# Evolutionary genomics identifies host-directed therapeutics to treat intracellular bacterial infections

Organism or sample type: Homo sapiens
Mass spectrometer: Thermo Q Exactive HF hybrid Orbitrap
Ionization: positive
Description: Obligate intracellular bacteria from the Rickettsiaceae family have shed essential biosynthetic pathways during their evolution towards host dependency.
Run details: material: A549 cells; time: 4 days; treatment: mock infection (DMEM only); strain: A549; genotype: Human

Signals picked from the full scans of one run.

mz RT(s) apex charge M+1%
788.543 347 2.2e6 1 42
134.118 347 1.2e6 1 6
786.528 347 4.8e5 1 40
173.128 347 3.3e5 - -
259.148 347 2.7e5 - -
816.573 347 2.6e5 1 53
83.060 348 1.1e6 - -
313.155 348 2.4e6 1 19
100.076 348 2.4e6 - -
389.239 348 1.4e6 1 20
84.081 348 1.3e6 - -
512.335 348 4.1e5 1 25
196.159 348 2.5e5 - -
760.512 349 8.2e5 1 46
345.213 349 6.8e5 - -
440.313 349 5.1e5 1 21
498.355 349 2.9e5 - -
196.161 349 2.7e5 - -
629.550 349 3.7e5 1 53
337.142 350 3.8e5 - -
228.171 350 3.5e5 - -
217.118 350 3.0e5 - -
627.535 350 2.7e5 1 57
298.114 350 2.0e6 1 16
878.575 350 1.2e6 1 42
344.254 350 1.1e6 1 19
152.057 350 9.2e5 - -
262.111 350 4.2e5 1 16
176.038 350 4.0e5 - -
734.496 351 1.4e6 1 41
876.559 351 3.5e5 1 56
324.155 351 3.4e5 1 19
346.197 351 5.5e5 1 22
228.196 351 3.1e5 - -
305.116 351 2.8e5 - -
615.288 351 2.5e5 1 33
401.239 351 2.4e5 - -
317.182 352 5.9e5 - -
352.165 352 4.8e5 1 20
387.224 352 3.0e5 1 19
191.103 352 2.0e6 1 8
880.590 352 1.1e6 1 46
114.091 352 1.0e6 - -
506.261 352 7.2e5 1 28
102.091 352 4.7e5 - -
332.181 352 3.1e5 - -
471.281 352 2.9e5 1 23
275.142 352 2.4e5 - -
114.066 353 9.3e5 - -
240.102 353 5.8e5 1 17
120.102 353 2.8e6 - -
74.096 353 1.9e6 - -
852.559 354 5.5e5 1 54
304.186 354 5.3e5 1 15
854.573 354 3.6e5 1 49
60.058 354 2.6e5 - -
102.055 355 7.0e5 - -
130.050 355 4.0e5 - -
60.058 356 2.8e5 - -
60.064 357 9.3e5 - -
60.045 357 6.5e5 - -
138.995 357 5.0e5 - -
314.181 357 2.8e5 1 15
74.096 357 1.9e6 - -
118.086 357 9.5e5 - -
342.239 357 2.8e5 1 21
292.132 357 2.7e5 - -
100.076 357 2.4e6 - -
275.160 357 1.7e6 1 14
272.160 357 9.2e5 1 15
235.119 357 5.3e5 1 14
331.197 357 3.2e5 - -
89.071 358 1.3e6 - -
114.091 358 1.0e6 - -
83.060 358 8.3e5 - -
246.145 358 8.2e5 1 11
433.211 358 5.0e5 - -
598.296 358 3.8e5 2 60
184.097 359 2.7e5 - -
133.043 360 2.6e5 - -
84.044 360 6.9e5 - -
172.956 360 5.7e5 - -
116.071 361 7.3e5 - -
276.155 361 3.6e5 1 17
112.051 362 7.3e5 - -
74.096 362 1.9e6 - -
88.076 362 8.2e5 - -
83.060 362 7.8e5 - -
318.181 362 7.2e5 1 20
77.039 362 4.3e5 - -
214.101 363 6.7e5 - -
205.118 363 1.9e6 1 10
444.245 363 8.4e5 1 27
88.076 363 8.2e5 - -
267.168 363 5.2e5 - -
61.295 363 3.8e5 - -
303.239 363 3.3e5 - -
489.365 363 3.2e5 1 37
246.183 363 2.7e5 - -
61.296 363 2.6e5 - -
461.272 363 2.4e5 - -
74.096 364 1.6e6 - -
61.040 364 1.2e6 - -
314.091 365 6.1e5 1 15
303.166 365 2.9e5 - -
90.091 365 8.1e5 - -
60.058 365 2.8e5 - -
93.074 366 4.9e5 - -
64.016 366 3.1e5 - -
274.176 366 9.4e5 1 14
246.145 366 7.2e5 - -
235.129 367 3.8e5 - -
122.081 367 2.9e5 - -
265.155 368 1.5e6 1 16
74.096 368 1.8e6 - -
260.160 368 7.8e5 1 15
214.101 368 5.4e5 - -
147.076 368 6.6e5 - -
95.049 370 4.8e5 - -
441.332 370 3.3e5 - -
358.172 370 1.1e6 - -
100.076 370 2.4e6 - -
138.049 370 1.1e6 - -
313.125 370 7.4e5 - -
135.102 370 7.4e5 - -
254.223 370 2.8e5 - -
107.070 370 2.5e5 - -
514.287 371 2.4e6 1 27
246.127 371 7.7e5 - -
141.087 371 4.0e5 - -
136.620 371 3.4e5 - -
94.065 372 2.6e6 - -
443.250 372 1.1e6 - -
547.251 372 6.1e5 - -
314.146 372 3.5e5 - -
361.208 372 2.4e5 - -
318.181 372 1.8e6 1 20
251.185 372 2.9e5 - -
77.039 372 5.9e5 - -
93.057 373 1.3e6 - -
243.183 373 1.4e6 - -
317.182 373 4.5e5 - -
92.050 373 4.2e5 - -
78.034 374 2.5e5 - -
137.523 374 7.6e5 - -
106.029 374 4.1e5 - -
199.157 374 1.2e6 2 38
136.621 374 6.7e5 - -
120.102 374 5.9e5 - -
116.082 374 4.3e5 - -
199.181 374 3.4e5 - -
396.260 375 2.5e5 - -
258.145 375 3.7e5 - -
400.010 375 2.6e5 - -
118.086 376 1.1e6 - -
179.118 376 1.1e6 - -
93.074 376 5.1e5 - -
369.013 376 3.0e5 - -
254.222 376 2.7e5 - -
202.123 376 2.4e5 - -
214.101 376 4.8e5 - -
327.141 376 3.9e5 - -
76.076 376 9.3e5 - -
61.053 376 4.3e5 - -
328.223 377 5.4e5 - -
350.207 378 8.9e5 1 19
146.165 378 3.6e5 - -
214.105 378 2.6e5 - -
219.136 379 8.3e5 - -
85.028 379 7.7e5 - -
538.172 379 7.4e5 - -
137.052 379 2.7e5 - -
263.142 379 2.2e6 1 12
270.154 379 5.4e5 - -
531.223 379 3.4e5 - -
77.039 380 5.1e5 - -
232.129 380 1.1e6 - -
214.074 380 3.0e5 - -
214.146 380 2.5e5 - -
313.125 381 1.9e6 - -
316.223 381 1.3e6 1 19
283.176 381 1.1e6 - -
412.209 381 6.9e5 - -
144.102 381 2.6e5 - -
219.174 381 2.5e5 - -
253.128 381 2.5e5 - -
575.124 381 3.0e5 - -
307.044 382 1.9e6 - -
90.055 382 1.3e6 - -
559.150 382 1.2e6 1 29
110.071 382 7.8e5 - -
138.043 382 6.5e5 - -
149.023 382 4.8e5 - -
300.130 382 3.9e5 - -
246.127 382 3.7e5 - -
67.271 382 2.6e5 - -
453.282 382 2.4e5 - -
74.096 382 1.6e6 - -
187.053 382 1.3e6 1 10
177.087 382 1.2e6 - -
114.066 382 9.2e5 - -
204.098 382 3.5e5 - -
216.052 382 2.6e5 - -
234.145 383 4.8e5 - -
304.165 383 5.6e5 1 25
77.039 383 4.3e5 - -
427.180 384 4.3e5 1 23
297.127 384 1.6e6 1 14
241.058 384 1.0e6 - -
328.004 384 2.5e5 - -
215.048 384 2.2e6 - -
100.076 384 2.2e6 - -
247.140 384 4.9e5 - -
546.281 384 4.6e5 - -
302.171 384 4.0e5 - -
255.041 384 3.3e5 - -
114.055 385 1.2e6 - -
61.040 385 8.8e5 - -
276.180 385 3.0e5 - -
357.729 385 2.6e5 2 28
90.055 385 2.0e6 1 4
116.071 385 7.8e5 - -
185.092 385 3.0e5 - -
316.223 386 1.8e6 1 20
522.282 386 5.2e5 1 27
362.208 386 3.7e5 - -
346.233 386 2.8e5 - -
191.103 386 1.8e6 1 10
623.319 386 1.4e6 1 34
291.101 386 1.0e6 1 13
221.113 386 7.6e5 - -
420.137 386 7.3e5 - -
86.060 386 7.0e5 - -
363.289 386 6.9e5 1 26
304.186 386 4.7e5 - -
60.064 386 4.1e5 - -
471.354 386 3.7e5 1 24
191.048 386 3.6e5 - -
548.296 386 3.6e5 1 34
431.797 386 2.8e5 - -
529.225 386 2.6e5 - -
704.577 386 2.5e5 - -
196.159 386 2.4e5 - -
640.345 387 2.0e6 1 31
605.308 387 3.1e5 1 37
309.138 387 3.5e5 - -
146.027 387 2.6e5 - -
104.082 388 4.7e5 - -
512.334 388 4.2e5 1 25
214.080 388 7.6e5 - -
214.077 388 6.9e5 - -
233.112 388 5.3e5 1 18
214.100 388 4.8e5 - -
77.039 388 4.0e5 - -
216.094 388 3.8e5 - -
214.031 388 2.4e5 - -
104.071 389 3.0e5 - -
496.267 389 2.3e6 1 25
74.096 389 1.4e6 - -
141.113 389 1.0e6 - -
638.330 389 8.7e5 1 42
621.303 389 5.8e5 1 37
303.106 389 5.2e5 - -
331.197 389 4.0e5 - -
244.129 389 4.0e5 - -
153.054 389 3.9e5 - -
122.081 389 3.7e5 - -
167.081 389 2.7e5 - -
245.186 389 2.6e5 - -
196.094 389 2.6e5 - -
174.039 389 1.0e6 - -
339.289 389 2.5e5 - -
499.251 390 8.6e5 1 27
146.165 390 7.9e5 - -
382.219 391 2.3e6 1 14
498.283 391 1.7e6 1 25
164.128 391 7.7e5 - -
433.265 391 5.7e5 1 24
253.152 391 5.3e5 - -
275.208 391 4.3e5 - -
145.133 391 3.4e5 - -
304.165 391 2.8e6 1 19
461.333 391 1.8e6 1 25
232.168 391 6.3e5 - -
626.387 391 2.9e5 1 40
332.181 391 4.0e5 - -
509.335 391 3.1e5 - -
831.497 391 2.6e5 - -
404.214 392 3.0e5 - -
375.224 392 2.9e5 - -
456.282 392 2.6e5 - -
583.324 392 2.7e6 1 30
130.159 392 6.5e5 - -
703.574 392 4.5e5 - -
337.142 392 2.8e5 - -
341.305 392 2.6e5 - -
316.223 393 4.9e5 1 15
220.108 393 4.0e5 - -
229.064 393 2.6e5 - -
599.319 393 1.4e6 1 27
616.345 393 8.7e5 1 30
581.308 393 5.8e5 1 32
77.039 393 2.7e5 - -
118.086 394 1.4e6 - -
74.096 394 1.3e6 - -
61.040 394 8.0e5 - -
259.129 394 4.7e5 1 15
150.112 394 1.4e6 1 7
218.113 394 4.5e5 - -
495.317 394 2.9e5 - -
141.113 394 8.6e5 1 9
215.048 395 2.5e6 1 9
295.165 395 1.2e6 1 16
313.133 395 6.3e5 1 15
146.117 395 5.6e5 - -
269.095 395 4.2e5 - -
274.165 395 4.1e5 1 12
277.103 395 3.0e5 - -
573.303 395 7.3e5 1 31
555.293 395 3.5e5 1 30
590.329 395 2.7e5 1 30
577.364 396 1.1e6 2 62
77.039 396 3.9e5 - -
588.354 396 2.6e5 2 72
292.102 396 5.2e5 1 14
274.092 396 3.5e5 - -
61.040 397 6.2e5 - -
114.091 398 6.7e5 - -
100.076 399 1.7e6 - -
495.238 399 3.9e5 1 31
129.102 400 5.6e5 1 7
74.096 400 7.9e5 - -
83.060 400 3.9e5 - -
461.254 401 3.6e5 1 20
61.040 402 5.3e5 - -
714.065 403 5.3e5 - -
251.069 403 2.6e5 - -
265.112 404 2.1e6 1 12
122.071 404 3.9e5 1 7
553.059 404 4.7e5 - -
95.049 404 2.7e5 - -
102.128 405 3.4e5 - -
709.073 405 1.9e6 1 13
131.118 405 1.7e6 1 8
719.058 405 8.4e5 - -
114.091 405 8.0e5 - -
707.076 405 4.7e5 1 9
552.060 405 4.5e5 - -
338.050 405 4.3e5 - -
446.053 405 4.3e5 - -
554.057 405 3.8e5 - -
551.061 405 3.6e5 - -
112.112 405 3.5e5 - -
499.057 405 3.4e5 - -
444.056 405 3.4e5 1 42
340.047 405 3.2e5 - -
229.155 405 3.0e5 - -
497.060 405 2.8e5 1 12
177.043 405 2.7e5 - -
721.055 405 2.6e5 - -
501.054 405 2.5e5 - -
665.306 406 3.8e5 1 29
112.896 406 7.4e5 - -
249.127 407 9.7e5 1 10
112.112 407 2.7e5 - -
276.180 408 2.9e5 - -
188.071 409 2.3e6 1 12
192.096 409 9.2e5 - -
209.122 409 5.5e5 - -
193.102 409 4.1e5 1 13
562.525 409 2.8e5 - -
191.089 409 2.7e5 - -
128.131 409 6.8e5 - -
734.994 410 2.6e5 - -
118.065 410 2.4e6 - -
128.131 411 1.3e6 1 8
756.922 411 1.1e6 1 9
173.130 411 4.0e5 - -
194.118 411 3.0e5 - -
91.966 411 2.9e5 - -
358.979 411 2.5e5 - -
779.849 412 3.0e5 - -
573.988 412 2.7e5 - -
754.925 413 1.4e6 1 11
116.891 413 1.3e6 - -
752.928 413 1.0e6 1 15
773.858 413 4.5e5 1 11
760.917 413 3.0e5 - -
122.925 413 2.9e5 - -
260.761 413 2.9e5 - -
252.045 413 2.3e6 1 9
186.828 413 9.0e5 - -
188.825 413 7.5e5 - -
79.990 413 8.3e5 - -
775.855 413 5.8e5 1 9
262.758 413 3.4e5 - -
234.125 413 3.1e5 1 11
771.861 413 2.5e5 - -
750.931 414 5.5e5 1 11
74.096 414 2.8e5 - -
